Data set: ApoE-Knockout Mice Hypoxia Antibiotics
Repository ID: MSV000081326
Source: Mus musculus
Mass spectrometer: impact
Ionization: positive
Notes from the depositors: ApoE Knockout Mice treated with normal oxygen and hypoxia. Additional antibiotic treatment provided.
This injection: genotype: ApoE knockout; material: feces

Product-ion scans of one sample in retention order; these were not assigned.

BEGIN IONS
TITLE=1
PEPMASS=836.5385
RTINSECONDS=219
104.107 37
146.985 7
181.026 3
184.074 3
313.277 2
459.248 81
460.253 15
461.252 5
496.333 3
497.344 4
518.320 100
519.323 23
520.326 8
545.330 3
END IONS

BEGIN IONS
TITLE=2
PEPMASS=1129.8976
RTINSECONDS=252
135.116 3
149.133 4
163.149 3
195.139 5
223.169 4
249.186 5
263.201 5
277.217 4
323.274 7
341.284 17
342.286 5
359.295 100
360.298 28
361.301 3
END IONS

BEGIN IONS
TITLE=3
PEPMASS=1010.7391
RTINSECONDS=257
86.097 5
104.107 32
184.076 9
335.137 4
487.279 42
488.285 12
489.278 4
524.373 6
525.376 6
546.246 5
546.281 6
546.351 100
547.355 34
548.358 9
END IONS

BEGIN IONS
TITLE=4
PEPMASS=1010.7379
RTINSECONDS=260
104.107 23
184.069 3
265.016 3
301.215 2
343.159 3
462.276 3
487.279 31
488.279 7
524.368 6
526.386 2
546.254 4
546.352 100
547.354 34
548.357 5
END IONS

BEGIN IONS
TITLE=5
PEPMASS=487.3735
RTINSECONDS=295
132.990 7
133.104 7
181.066 5
187.110 8
197.055 7
197.080 16
199.093 6
221.124 5
269.110 5
357.701 6
469.366 6
484.340 5
485.355 10
487.372 100
END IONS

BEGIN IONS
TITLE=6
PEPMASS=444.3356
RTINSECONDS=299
102.087 10
107.083 11
123.119 10
143.117 10
149.097 93
149.135 9
165.091 24
188.037 10
191.243 10
205.122 10
285.285 10
410.118 9
442.533 9
444.340 100
END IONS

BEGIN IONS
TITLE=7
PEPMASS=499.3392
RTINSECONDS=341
109.103 8
181.087 6
184.052 4
184.077 7
219.147 5
223.172 5
242.112 4
307.262 8
313.285 5
401.338 4
481.325 4
497.338 4
497.378 4
499.339 100
END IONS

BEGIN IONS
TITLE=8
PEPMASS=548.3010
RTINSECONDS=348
83.050 6
101.057 5
105.062 5
111.050 6
119.086 100
120.086 7
129.052 7
133.065 21
134.071 5
135.084 12
184.886 9
237.222 5
263.131 22
487.282 6
END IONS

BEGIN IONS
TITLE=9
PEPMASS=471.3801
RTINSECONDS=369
85.067 9
137.098 9
144.090 11
218.161 7
311.298 5
329.343 9
368.350 22
369.349 13
391.209 8
452.037 8
468.365 5
468.443 13
471.376 100
END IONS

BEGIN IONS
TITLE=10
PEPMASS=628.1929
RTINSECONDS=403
223.064 58
225.044 32
267.002 21
268.982 18
281.052 45
285.010 48
299.060 57
300.062 42
303.020 19
304.023 17
355.070 100
356.072 26
373.080 19
429.091 20
END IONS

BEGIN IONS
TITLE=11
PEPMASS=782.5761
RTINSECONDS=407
86.097 9
98.988 8
117.066 7
146.983 13
184.074 100
185.080 10
531.229 9
575.493 9
575.540 7
721.463 8
722.468 11
779.596 9
780.556 14
782.579 9
END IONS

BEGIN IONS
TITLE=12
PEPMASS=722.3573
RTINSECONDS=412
86.033 5
106.072 4
119.085 15
147.116 4
161.129 4
184.073 27
203.182 4
238.113 4
239.069 5
251.118 5
542.476 5
615.480 4
720.531 4
722.357 100
END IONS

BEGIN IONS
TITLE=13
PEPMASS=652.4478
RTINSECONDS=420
123.119 5
184.077 7
218.104 7
218.155 100
219.158 18
265.253 5
266.285 5
282.282 7
401.222 5
435.300 87
436.305 34
437.305 8
544.749 5
634.646 5
END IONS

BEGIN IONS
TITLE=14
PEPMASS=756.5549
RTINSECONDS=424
126.021 9
146.982 9
148.005 10
165.092 6
177.093 5
184.039 5
184.073 100
185.078 11
186.092 6
187.156 5
445.289 6
480.274 7
502.256 7
756.558 57
END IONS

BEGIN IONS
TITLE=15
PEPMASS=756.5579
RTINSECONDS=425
104.109 9
143.015 4
148.009 7
148.117 4
161.129 4
165.097 7
184.075 91
185.079 12
239.217 5
337.255 5
414.716 4
464.279 4
480.278 6
756.558 100
END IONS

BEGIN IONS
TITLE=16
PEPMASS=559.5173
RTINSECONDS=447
166.091 12
559.518 100
END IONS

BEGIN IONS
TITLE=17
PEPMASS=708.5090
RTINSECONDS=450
106.114 9
184.074 100
185.081 19
213.117 8
292.302 11
357.050 7
489.835 8
495.266 40
551.332 26
552.327 19
607.395 17
608.392 11
663.445 19
664.464 16
END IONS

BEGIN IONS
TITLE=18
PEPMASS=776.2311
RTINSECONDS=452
223.066 37
225.046 18
285.012 20
297.080 17
299.061 74
300.062 16
355.069 100
356.069 43
357.064 27
359.030 47
360.030 29
371.102 26
373.087 16
429.092 21
END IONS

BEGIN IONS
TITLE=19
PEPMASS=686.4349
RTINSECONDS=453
95.082 10
136.115 14
185.156 10
195.004 9
239.237 7
287.168 9
300.286 9
313.272 11
355.068 9
513.264 9
528.663 10
562.861 9
684.450 10
686.438 100
END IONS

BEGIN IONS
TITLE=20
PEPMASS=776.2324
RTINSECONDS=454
223.066 26
225.046 27
267.003 18
281.053 17
297.084 17
299.064 50
300.062 15
355.072 100
356.070 28
357.065 17
359.027 17
361.031 24
371.099 20
429.092 17
END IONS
